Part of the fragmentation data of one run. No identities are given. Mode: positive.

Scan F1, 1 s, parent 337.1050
{"peak_mz": [258.9629, 250.9384, 232.9277, 337.1051, 276.9738, 294.9165, 312.9283, 198.9960, 214.9173, 233.9689, 158.9271, 84.9599, 176.9383, 217.0071, 181.0510, 276.9129, 308.9054, 194.9479, 240.9526, 186.9217, 295.9203, 222.9422, 259.9564, 260.9590, 234.9534, 204.9340, 268.9482, 269.9197], "rel_int": [100, 40, 32, 32, 23, 20, 20, 19, 19, 19, 17, 15, 12, 11, 10, 9, 9, 8, 8, 8, 7, 6, 6, 6, 5, 5, 5, 5]}

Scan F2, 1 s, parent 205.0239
{"peak_mz": [84.9599, 98.9865, 144.9919, 163.0012, 116.9952, 174.9838, 135.0074, 156.9729, 102.9713, 181.0113, 153.0198, 184.9695, 138.9629, 120.9808], "rel_int": [100, 62, 30, 25, 20, 19, 17, 15, 12, 10, 10, 10, 5, 4]}

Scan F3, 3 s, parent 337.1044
{"peak_mz": [258.9623, 250.9389, 337.1038, 232.9278, 276.9741, 158.9272, 198.9944, 294.9182, 214.9157, 222.9426, 240.9534, 186.9225, 233.9667, 276.9076, 312.9278, 204.9322, 176.9358, 84.9598, 194.9499, 259.9652, 260.9572, 268.9457, 217.0081, 308.9084, 163.0407, 290.9004, 180.9863, 269.9100], "rel_int": [100, 55, 44, 35, 29, 21, 20, 20, 19, 17, 17, 14, 13, 13, 13, 12, 11, 11, 9, 9, 9, 8, 8, 7, 5, 5, 5, 4]}

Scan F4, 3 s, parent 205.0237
{"peak_mz": [84.9600, 98.9861, 116.9968, 144.9918, 163.0012, 102.9697, 174.9837, 135.0070, 156.9747, 181.0128, 184.9680, 105.0359, 153.0189, 158.9887, 197.0104], "rel_int": [100, 55, 35, 29, 29, 26, 25, 15, 11, 10, 10, 7, 5, 4, 3]}

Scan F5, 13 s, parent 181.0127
{"peak_mz": [163.9913, 154.9860, 164.9898, 145.9803, 174.9846, 136.9765, 156.9736, 155.9852, 172.9976, 137.9758, 127.9680, 132.9699, 138.9642, 165.9918, 157.9907, 175.9924, 146.9778, 156.9999, 139.0297, 128.9671, 137.0449, 176.9813, 148.9822, 140.9546], "rel_int": [100, 52, 37, 36, 18, 16, 15, 13, 13, 11, 10, 9, 9, 7, 7, 6, 6, 6, 6, 6, 5, 5, 4, 4]}

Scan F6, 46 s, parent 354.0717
{"peak_mz": [270.0278, 244.0482, 226.0396, 208.0279, 288.0389, 252.0181, 190.0156, 234.0071, 121.0273, 197.0123, 312.0506, 271.0309, 215.0196, 178.9984, 245.0526, 207.1080, 143.0159, 167.0002, 185.0101, 203.0231, 230.9653, 269.0447, 261.0260, 227.0433, 266.9887, 225.0531, 98.9852, 198.9956], "rel_int": [100, 83, 79, 44, 37, 37, 24, 20, 16, 16, 15, 14, 13, 13, 12, 11, 8, 8, 8, 8, 8, 8, 7, 7, 7, 7, 6, 6]}

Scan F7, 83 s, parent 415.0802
{"peak_mz": [210.0428, 254.0324, 192.0336, 237.0727, 228.0535, 236.0209, 105.0324, 330.0892, 238.0753, 325.0606, 272.0419, 208.0022, 174.0231, 118.0645, 276.0135, 415.0796, 286.0501, 229.0557, 193.0337, 282.0669, 218.0092, 367.0146, 226.0159, 202.0465, 239.0872, 238.1031, 224.0284, 327.0989], "rel_int": [100, 99, 59, 56, 49, 40, 35, 35, 32, 29, 29, 26, 24, 21, 19, 18, 17, 16, 14, 14, 13, 12, 12, 12, 11, 11, 10, 10]}

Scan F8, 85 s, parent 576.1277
{"peak_mz": [254.0323, 415.0805, 236.0217, 397.0697, 210.0428, 272.0424, 228.0535, 345.1104, 327.1002, 416.0832, 192.0319, 218.0109, 105.0329, 371.0903, 255.0359, 398.0722, 180.0644, 174.0219, 358.0593, 353.0794, 346.1138, 237.0248, 328.1035, 309.0893, 471.0363, 510.0467, 417.0852, 383.0797], "rel_int": [100, 94, 46, 42, 29, 26, 23, 23, 22, 20, 19, 18, 15, 12, 11, 9, 9, 6, 6, 6, 5, 5, 4, 4, 4, 4, 3, 3]}

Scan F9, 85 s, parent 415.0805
{"peak_mz": [254.0323, 210.0426, 228.0532, 237.0721, 192.0308, 236.0194, 325.0618, 330.0899, 238.0747, 208.0051, 272.0415, 105.0328, 118.0645, 239.0866, 174.0226, 327.0992, 286.0483, 202.0475, 211.0429, 343.0721, 218.0080, 226.0170, 331.0973, 237.0293, 276.0103, 255.0351, 209.0056, 239.0576], "rel_int": [100, 90, 83, 68, 48, 43, 42, 36, 36, 32, 28, 25, 19, 19, 17, 16, 16, 15, 14, 12, 11, 10, 10, 9, 9, 8, 8, 7]}

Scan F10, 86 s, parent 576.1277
{"peak_mz": [254.0324, 415.0807, 236.0219, 397.0703, 210.0423, 272.0431, 327.1010, 228.0534, 345.1110, 192.0316, 416.0836, 218.0116, 105.0332, 255.0352, 371.0906, 180.0641, 398.0714, 174.0212, 353.0798, 237.0246, 328.1040, 358.0585, 510.0477, 346.1121, 471.0397, 273.0459, 453.0239, 309.0906], "rel_int": [100, 87, 46, 42, 31, 30, 25, 24, 22, 20, 19, 19, 17, 11, 11, 11, 9, 8, 6, 6, 5, 4, 4, 4, 4, 4, 3, 3]}

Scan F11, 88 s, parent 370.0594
{"peak_mz": [210.0426, 228.0533, 254.0325, 192.0324, 236.0214, 174.0222, 105.0340, 272.0437, 245.0299, 218.0116, 193.0438, 367.0116, 238.0784, 330.0945, 162.0212, 211.0463, 269.0400, 287.0543, 229.0600, 118.0640, 199.0263, 181.0192, 180.0314, 309.9940, 106.0387, 190.0965, 146.0586, 110.0719], "rel_int": [100, 75, 66, 65, 36, 28, 23, 20, 12, 12, 11, 10, 9, 8, 8, 8, 6, 6, 5, 5, 4, 4, 4, 4, 4, 3, 3, 3]}

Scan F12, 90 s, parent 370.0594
{"peak_mz": [210.0429, 228.0531, 192.0319, 254.0325, 236.0226, 174.0211, 105.0337, 218.0112, 272.0414, 193.0463, 211.0470, 245.0301, 180.0334, 282.0651, 238.0765, 330.0907, 210.0155, 287.0566, 162.0224, 367.0148, 229.0563, 106.0368, 181.0159, 180.0137, 110.0694, 365.0796, 273.0420, 118.0656], "rel_int": [100, 94, 84, 79, 31, 28, 27, 21, 20, 14, 11, 11, 10, 9, 8, 7, 6, 6, 5, 5, 5, 5, 4, 4, 4, 3, 3, 3]}

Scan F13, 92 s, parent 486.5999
{"peak_mz": [105.0331, 453.0277, 471.0369, 180.0652, 472.0432, 454.0266, 254.0320, 106.0370, 367.0157, 236.0243, 282.0297, 296.0556, 435.0171, 383.0795, 264.0147, 427.0446, 348.9988, 457.0448, 310.1658, 309.9912, 425.0642, 309.1397, 475.0496, 308.1200, 228.0560, 180.0118, 95.0494, 291.9828], "rel_int": [100, 44, 37, 27, 10, 9, 9, 8, 8, 6, 6, 6, 5, 4, 4, 4, 4, 4, 4, 4, 3, 3, 3, 3, 3, 3, 3, 3]}

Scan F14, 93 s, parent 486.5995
{"peak_mz": [105.0334, 453.0282, 471.0382, 180.0649, 454.0328, 106.0354, 472.0400, 367.0127, 254.0339, 296.0538, 264.0212, 349.0010, 409.0356, 427.0512, 309.9878, 383.0771, 435.0185, 272.0404, 282.0197, 278.0442, 245.0265, 425.0621, 181.0681, 310.1629, 385.0209, 95.0495, 457.0294, 162.0533], "rel_int": [100, 39, 30, 24, 9, 8, 8, 7, 6, 5, 5, 5, 5, 5, 5, 4, 4, 4, 3, 3, 3, 3, 3, 3, 3, 3, 3, 3]}

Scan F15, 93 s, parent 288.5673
{"peak_mz": [105.0334, 210.0428, 192.0329, 228.0532, 254.0332, 174.0220, 180.0338, 180.0626, 106.0370, 236.0211, 162.0226, 211.0464, 198.0430, 181.0175, 229.0576, 224.0483, 272.0428, 163.0056, 193.0352, 77.0391, 218.0103, 183.0334, 165.0204, 95.0492, 199.0276, 196.0258, 214.0356, 175.0264], "rel_int": [100, 75, 54, 48, 24, 22, 10, 10, 9, 9, 8, 7, 6, 6, 5, 5, 5, 4, 4, 4, 3, 3, 3, 3, 3, 3, 3, 2]}

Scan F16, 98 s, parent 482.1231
{"peak_mz": [277.0855, 259.0751, 278.0862, 303.0661, 260.0740, 312.0704, 236.0589, 295.0966, 206.0478, 97.9918, 210.0438, 321.0747, 218.0470, 115.9998, 142.0169, 339.0869, 224.0575, 192.0315, 254.0343, 105.0339, 188.0369, 160.0276, 383.0786, 134.0121, 242.0681, 438.1324, 482.1186, 281.0732], "rel_int": [100, 59, 18, 17, 13, 13, 11, 9, 9, 9, 8, 7, 7, 6, 6, 6, 6, 5, 5, 5, 4, 4, 4, 4, 4, 4, 3, 3]}

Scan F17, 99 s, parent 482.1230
{"peak_mz": [277.0851, 259.0739, 278.0860, 260.0632, 312.0699, 206.0476, 303.0653, 295.0965, 236.0577, 116.0007, 218.0482, 339.0865, 321.0762, 224.0571, 281.0695, 188.0373, 97.9909, 482.1242, 160.0267, 438.1328, 142.0164, 134.0117, 210.0416, 105.0339, 276.0146, 192.0333, 296.0800, 248.0592], "rel_int": [100, 54, 18, 14, 13, 12, 12, 9, 9, 8, 7, 7, 6, 6, 5, 5, 5, 5, 4, 4, 4, 4, 4, 4, 4, 3, 3, 3]}

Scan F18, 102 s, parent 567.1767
{"peak_mz": [277.0852, 259.0739, 303.0676, 312.0706, 278.0876, 344.1278, 567.1761, 479.1968, 260.0758, 281.0711, 245.0922, 321.0768, 295.0966, 304.1264, 345.1257, 523.1838, 287.1012, 290.0745, 304.0757, 192.0338, 462.1765, 504.1046, 206.0489, 339.0854, 305.0770, 116.0024, 309.0825, 142.0145], "rel_int": [100, 41, 26, 18, 14, 13, 12, 7, 6, 6, 6, 6, 6, 4, 4, 4, 4, 3, 3, 3, 3, 3, 3, 3, 3, 3, 3, 3]}

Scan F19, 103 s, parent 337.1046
{"peak_mz": [254.0336, 210.0439, 268.0744, 228.0533, 192.0318, 291.0899, 236.0234, 337.1058, 258.9627, 250.0613, 272.0447, 174.0228, 335.0824, 279.0904, 245.0282, 281.1093, 218.0159, 242.0600, 255.0341, 263.0947, 307.0859, 225.0301, 211.0435, 269.0782, 229.0570, 232.0538, 292.0840, 190.0279], "rel_int": [100, 94, 70, 68, 64, 49, 47, 35, 33, 26, 26, 25, 19, 18, 17, 16, 15, 13, 13, 13, 12, 12, 12, 11, 11, 10, 9, 9]}

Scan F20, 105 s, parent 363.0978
{"peak_mz": [277.0850, 259.0745, 236.0584, 206.0488, 116.0018, 260.0619, 97.9924, 218.0481, 278.0816, 142.0168, 303.0689, 192.0334, 188.0370, 224.0577, 210.0435, 160.0267, 91.0554, 134.0116, 312.0699, 281.0683, 130.0489, 191.0379, 207.0309, 242.0700, 221.0439, 124.0043, 234.0246, 248.0601], "rel_int": [100, 76, 33, 22, 22, 20, 19, 19, 17, 17, 16, 14, 14, 13, 11, 11, 10, 9, 8, 8, 7, 7, 6, 6, 6, 6, 6, 6]}

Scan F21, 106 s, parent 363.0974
{"peak_mz": [277.0856, 259.0750, 236.0583, 97.9910, 142.0175, 218.0497, 260.0608, 303.0650, 206.0500, 116.0009, 278.0725, 312.0708, 224.0592, 188.0381, 134.0121, 234.0240, 160.0269, 192.0332, 91.0536, 124.0069, 210.0441, 281.0733, 152.0215, 295.0953, 200.0357, 191.0356, 178.0391, 105.0323], "rel_int": [100, 55, 20, 19, 19, 18, 18, 16, 15, 15, 13, 12, 11, 11, 11, 10, 10, 8, 8, 7, 6, 6, 6, 5, 5, 5, 5, 5]}

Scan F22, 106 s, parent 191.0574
{"peak_mz": [91.0542, 142.0167, 160.0279, 124.0069, 140.0011, 158.0141, 162.0537, 176.0225, 178.0372, 97.9913, 92.0575, 185.0208, 167.0126, 147.0434, 144.0435, 157.0290, 116.0002, 116.0502, 132.0336, 83.0605, 131.0198, 152.0222], "rel_int": [100, 40, 36, 22, 13, 10, 8, 7, 6, 6, 5, 5, 4, 4, 3, 3, 3, 3, 3, 2, 2, 2]}

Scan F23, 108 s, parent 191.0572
{"peak_mz": [91.0541, 142.0171, 124.0060, 160.0277, 158.0115, 140.0015, 178.0388, 176.0223, 185.0214, 132.0327, 92.0559, 162.0522, 97.9915, 134.0126, 167.0113, 128.0021, 121.9891, 116.0010, 147.0435, 83.0599, 146.0138, 133.9947, 116.0479, 157.0291], "rel_int": [100, 40, 28, 27, 14, 8, 7, 7, 6, 6, 5, 4, 4, 4, 4, 4, 3, 3, 3, 3, 2, 2, 2, 2]}

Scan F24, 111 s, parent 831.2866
{"peak_mz": [567.1758, 277.0850, 568.1790, 435.1211, 344.1268, 479.1950, 259.0748, 523.1852, 312.0710, 569.1801, 480.1975, 524.1877, 345.1284, 303.0636, 278.0884, 395.1267, 462.1695, 309.0818, 436.1225, 321.0759, 461.1821], "rel_int": [100, 36, 31, 23, 20, 18, 16, 15, 6, 5, 5, 5, 5, 5, 5, 4, 4, 3, 3, 3, 2]}

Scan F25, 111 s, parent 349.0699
{"peak_mz": [277.0840, 259.0738, 236.0578, 287.0982, 218.0482, 97.9909, 116.0007, 206.0479, 260.0621, 188.0378, 278.0703, 134.0119, 261.1072, 209.0480, 224.0587, 279.1147, 248.0582, 288.0984, 243.0958, 152.0228, 296.0779, 295.0972, 242.0659, 191.0358, 270.0732, 169.0542, 280.1240, 275.0746], "rel_int": [100, 80, 72, 56, 45, 41, 37, 34, 27, 21, 20, 16, 14, 14, 12, 10, 10, 10, 10, 9, 9, 8, 7, 7, 6, 6, 5, 5]}

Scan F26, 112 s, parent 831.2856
{"peak_mz": [567.1764, 277.0847, 568.1793, 435.1203, 344.1278, 479.1956, 259.0741, 523.1854, 312.0699, 278.0874, 303.0647, 524.1883, 569.1804, 462.1709, 480.2009, 345.1262, 395.1281, 436.1232, 309.0818, 321.0757, 260.0762, 339.0853, 461.1852, 295.0945, 362.1381], "rel_int": [100, 46, 29, 25, 24, 21, 20, 17, 8, 6, 6, 6, 6, 5, 5, 5, 4, 4, 4, 4, 3, 3, 3, 2, 2]}

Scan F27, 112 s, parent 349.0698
{"peak_mz": [277.0844, 259.0747, 236.0581, 287.0997, 97.9912, 260.0597, 218.0474, 116.0015, 206.0462, 134.0119, 224.0580, 188.0365, 278.0706, 242.0507, 279.1167, 209.0473, 152.0224, 248.0580, 237.0620, 191.0377, 296.0786, 295.0979, 261.1049, 200.0343, 232.0613, 159.0419, 219.0542, 288.0997], "rel_int": [100, 60, 59, 47, 38, 35, 34, 34, 31, 25, 18, 17, 13, 12, 12, 11, 10, 10, 8, 8, 8, 8, 7, 7, 7, 7, 6, 6]}

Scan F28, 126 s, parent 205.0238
{"peak_mz": [84.9596, 98.9860, 116.9960, 144.9910, 102.9705, 135.0074, 174.9852, 156.9745, 163.0029, 142.0176, 160.0267, 153.0176, 184.9661, 91.0519, 124.0090, 203.0333], "rel_int": [100, 41, 26, 26, 24, 23, 19, 16, 16, 14, 13, 12, 12, 10, 9, 5]}

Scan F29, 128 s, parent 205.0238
{"peak_mz": [84.9594, 98.9856, 116.9970, 144.9922, 174.9836, 102.9688, 163.0011, 135.0061, 156.9727, 184.9711, 181.0125, 153.0179, 120.9792, 178.0490], "rel_int": [100, 56, 45, 35, 30, 26, 19, 19, 9, 8, 7, 7, 6, 5]}

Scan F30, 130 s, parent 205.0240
{"peak_mz": [84.9598, 98.9856, 174.9834, 116.9967, 144.9917, 163.0026, 102.9699, 135.0082, 153.0189, 156.9727, 120.9802, 184.9696, 181.0160, 138.9642, 138.9927, 56.9691, 107.0513, 160.0285], "rel_int": [100, 44, 36, 29, 29, 22, 20, 19, 12, 11, 10, 10, 10, 7, 6, 6, 5, 4]}

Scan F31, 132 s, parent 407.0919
{"peak_mz": [262.9881, 199.0269, 323.0208, 231.0603, 281.0012, 217.0375, 241.0483, 305.0111, 181.0160, 244.9785, 163.0050, 287.0006, 98.9857, 226.9670, 283.0485, 223.0412, 336.9139, 263.9919, 243.0658, 259.0573, 306.0194, 116.9972, 407.0957, 135.0061, 225.0531, 265.0399, 283.0005, 363.0056], "rel_int": [100, 81, 63, 56, 56, 51, 49, 48, 46, 44, 37, 28, 22, 17, 14, 14, 14, 13, 13, 13, 12, 10, 9, 8, 8, 8, 7, 7]}

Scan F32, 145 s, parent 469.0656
{"peak_mz": [283.0495, 265.0365, 293.0294, 353.0592, 301.0575, 247.0271, 311.0433, 364.9122, 284.0509, 305.0165, 266.0427, 335.0418, 323.0216, 325.0608, 346.9057, 381.0493, 185.0096, 312.0489, 203.0233, 175.0304, 239.0560, 281.0050, 262.9922, 275.0193, 187.0294, 354.8675, 302.0666, 259.0750], "rel_int": [100, 75, 28, 23, 22, 22, 21, 19, 17, 16, 15, 13, 12, 11, 11, 11, 8, 8, 8, 8, 8, 7, 7, 7, 6, 6, 6, 6]}

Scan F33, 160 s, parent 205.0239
{"peak_mz": [84.9601, 98.9865, 102.9704, 135.0081, 116.9966, 144.9905, 174.9843, 163.0013, 184.9678, 181.0145, 153.0129, 119.0847, 56.9666, 120.9792, 177.0537, 140.0020, 142.0197], "rel_int": [100, 46, 23, 22, 21, 19, 17, 15, 10, 10, 8, 7, 6, 6, 6, 6, 5]}

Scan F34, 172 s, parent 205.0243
{"peak_mz": [84.9598, 98.9848, 130.0642, 116.9961, 144.9913, 174.9835, 163.0036, 135.0057, 153.0162, 102.9681, 181.0120, 91.0559, 184.9669, 120.9809, 56.9675, 156.9758], "rel_int": [100, 46, 36, 30, 27, 26, 24, 19, 12, 11, 10, 9, 9, 6, 6, 5]}

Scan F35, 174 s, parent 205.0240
{"peak_mz": [84.9598, 98.9865, 116.9953, 144.9926, 163.0022, 174.9840, 102.9698, 135.0069, 120.9815, 153.0145, 156.9739, 130.0623, 138.9636, 184.9685, 181.0093, 91.0510, 86.0972, 104.9584, 77.0380, 105.0458, 101.9858], "rel_int": [100, 63, 30, 28, 28, 24, 24, 19, 13, 9, 9, 9, 8, 6, 6, 5, 5, 4, 4, 4, 4]}

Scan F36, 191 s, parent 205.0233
{"peak_mz": [84.9601, 98.9861, 144.9908, 102.9704, 174.9841, 135.0069, 163.0015, 116.9970, 120.9794, 156.9736, 184.9670, 181.0117, 81.9609, 153.0168, 91.0545], "rel_int": [100, 72, 35, 24, 24, 22, 18, 16, 13, 11, 10, 9, 8, 5, 5]}

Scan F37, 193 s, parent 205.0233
{"peak_mz": [84.9598, 98.9861, 116.9966, 144.9909, 163.0006, 102.9691, 135.0054, 174.9838, 184.9677, 181.0099, 159.0912, 81.9603, 105.0440], "rel_int": [100, 42, 38, 25, 23, 18, 16, 9, 8, 7, 5, 5, 5]}

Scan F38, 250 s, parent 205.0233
{"peak_mz": [84.9598, 98.9862, 116.9965, 102.9702, 144.9905, 174.9847, 163.0017, 181.0125, 135.0044, 153.0165, 120.9799, 105.0336, 115.1303, 184.9663, 81.9605, 156.9732], "rel_int": [100, 56, 39, 23, 22, 21, 20, 12, 10, 9, 5, 5, 4, 4, 4, 4]}

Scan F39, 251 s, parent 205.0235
{"peak_mz": [84.9601, 98.9862, 116.9963, 144.9910, 135.0063, 163.0019, 174.9834, 102.9688, 153.0179, 138.9627, 184.9684, 120.9788, 104.9594], "rel_int": [100, 58, 37, 29, 18, 17, 15, 13, 9, 7, 7, 7, 4]}

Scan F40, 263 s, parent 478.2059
{"peak_mz": [302.1749, 303.1766, 123.0430, 341.1221, 304.1818, 380.3283, 306.2078, 300.1563, 381.3373, 138.0925, 289.1369, 398.3477, 297.1343, 179.1317, 145.1031, 93.0713, 233.0086], "rel_int": [100, 21, 13, 8, 7, 7, 6, 5, 5, 4, 4, 4, 4, 4, 4, 3, 3]}

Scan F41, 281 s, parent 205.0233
{"peak_mz": [84.9596, 98.9858, 116.9977, 144.9916, 135.0070, 163.0030, 102.9700, 181.0109, 120.9797, 174.9787, 153.0193, 184.9631], "rel_int": [100, 45, 41, 25, 21, 19, 18, 9, 8, 6, 5, 4]}

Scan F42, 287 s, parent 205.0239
{"peak_mz": [84.9603, 98.9865, 116.9968, 102.9701, 135.0076, 144.9918, 163.0021, 181.0142, 153.0157, 174.9844, 120.9815, 138.9618], "rel_int": [100, 48, 28, 25, 25, 22, 20, 12, 12, 7, 6, 5]}

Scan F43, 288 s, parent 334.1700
{"peak_mz": [149.0587, 250.9371, 232.9265, 105.0330, 204.9317, 258.9605, 214.9178, 186.9241, 176.9389, 158.9276, 222.9441, 98.9738, 194.9461, 150.0633, 145.1027, 219.1400, 276.9719, 246.1549, 233.9624, 170.9256, 234.9469, 312.9261, 294.9214], "rel_int": [100, 55, 41, 31, 22, 22, 22, 18, 17, 16, 14, 14, 12, 7, 7, 7, 6, 6, 6, 6, 6, 6, 5]}

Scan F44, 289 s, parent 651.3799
{"peak_mz": [133.0863, 177.1130, 89.0603, 144.0776, 166.0907, 146.0946, 102.0680, 221.1391, 475.3440, 124.0812, 188.1051, 155.1008, 87.0458, 337.1069, 131.0690, 210.1151, 476.3470, 168.1081, 651.3770, 134.0885, 232.1306, 525.2969, 73.0301, 613.3469, 254.1460, 178.1156, 481.2626, 80.0562], "rel_int": [100, 65, 48, 35, 27, 25, 24, 24, 23, 21, 17, 14, 13, 10, 8, 8, 8, 8, 8, 7, 7, 6, 6, 6, 6, 6, 6, 6]}

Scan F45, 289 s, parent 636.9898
{"peak_mz": [133.0865, 177.1129, 89.0602, 144.0778, 124.0815, 102.0684, 166.0917, 221.1393, 146.0946, 103.0395, 188.1044, 80.0555, 168.1078, 155.0993, 87.0457, 175.0964, 73.0299, 134.0905, 232.1302, 613.3441, 210.1187, 117.0921, 151.0674, 131.0702, 173.0788, 190.1220, 199.1268, 265.1641], "rel_int": [100, 62, 59, 43, 36, 27, 27, 27, 20, 16, 15, 12, 11, 11, 10, 9, 9, 8, 8, 8, 7, 7, 7, 7, 6, 6, 6, 6]}

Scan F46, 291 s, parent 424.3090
{"peak_mz": [353.2499, 335.2411, 371.2592, 354.2537, 271.1712, 245.1568, 317.2296, 253.1619, 336.2414, 372.2635, 285.1855, 235.1484, 209.1338, 227.1438, 297.1881, 225.1647, 272.1762, 389.2708, 157.1021, 143.0861, 259.1707, 171.1186, 145.1023, 193.1228, 197.1348, 185.1331, 95.0852, 159.1189], "rel_int": [100, 46, 29, 24, 24, 23, 16, 13, 12, 9, 9, 9, 9, 9, 8, 7, 7, 7, 6, 6, 6, 6, 5, 5, 5, 5, 4, 4]}

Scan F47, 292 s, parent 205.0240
{"peak_mz": [84.9606, 98.9869, 144.9913, 116.9960, 135.0075, 102.9694, 163.0026, 153.0183, 181.0128, 156.9739, 81.9633, 120.9834], "rel_int": [100, 47, 23, 23, 21, 15, 15, 11, 9, 5, 4, 4]}

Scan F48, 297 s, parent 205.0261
{"peak_mz": [84.9607, 98.9873, 116.9984, 144.9927, 163.0043, 102.9715, 135.0079, 174.9846, 153.0193, 138.9671, 181.0195, 120.9827, 56.9683, 200.9532, 170.9666], "rel_int": [100, 51, 36, 22, 20, 19, 15, 9, 7, 5, 4, 4, 4, 4, 3]}

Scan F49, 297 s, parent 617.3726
{"peak_mz": [133.0870, 103.0402, 89.0606, 177.1134, 124.0820, 102.0690, 146.0951, 144.0779, 166.0912, 87.0449, 181.0647, 173.0820, 221.1408, 203.0777, 151.0681, 80.0557, 168.0558, 188.1054, 235.1181, 195.0938, 225.0894, 168.1090, 73.0305, 131.0710, 247.1043, 147.0665, 190.1227, 269.1170], "rel_int": [100, 71, 61, 53, 43, 39, 32, 26, 21, 18, 16, 16, 15, 15, 13, 13, 13, 13, 13, 13, 12, 11, 11, 11, 10, 9, 8, 8]}

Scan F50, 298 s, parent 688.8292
{"peak_mz": [133.0868, 177.1138, 124.0812, 89.0612, 146.0958, 102.0695, 221.1400, 103.0397, 144.0793, 87.0458, 166.0919, 168.1089, 262.1317, 73.0308, 381.3219, 199.1286, 265.1667, 203.0765, 188.1061, 143.0695, 437.2418, 190.1233, 111.0733, 207.0563, 261.1370, 134.0904, 195.0928, 210.1164], "rel_int": [100, 55, 46, 34, 32, 28, 19, 18, 15, 14, 14, 13, 11, 10, 9, 9, 9, 9, 8, 8, 7, 7, 7, 7, 7, 7, 6, 6]}

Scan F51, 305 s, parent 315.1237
{"peak_mz": [149.0600, 105.0333, 150.0638, 250.9364, 158.9249, 177.0286, 84.9592, 106.0334, 152.9727, 116.9988, 232.9257, 194.9504], "rel_int": [100, 45, 10, 10, 9, 7, 6, 6, 6, 6, 6, 5]}

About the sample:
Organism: Homo sapiens
Mass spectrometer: impact
Preparation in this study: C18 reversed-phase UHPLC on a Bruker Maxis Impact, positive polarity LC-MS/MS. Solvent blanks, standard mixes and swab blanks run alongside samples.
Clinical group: type 1 diabetes
Method: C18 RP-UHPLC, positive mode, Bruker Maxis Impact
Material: Urine
Dataset: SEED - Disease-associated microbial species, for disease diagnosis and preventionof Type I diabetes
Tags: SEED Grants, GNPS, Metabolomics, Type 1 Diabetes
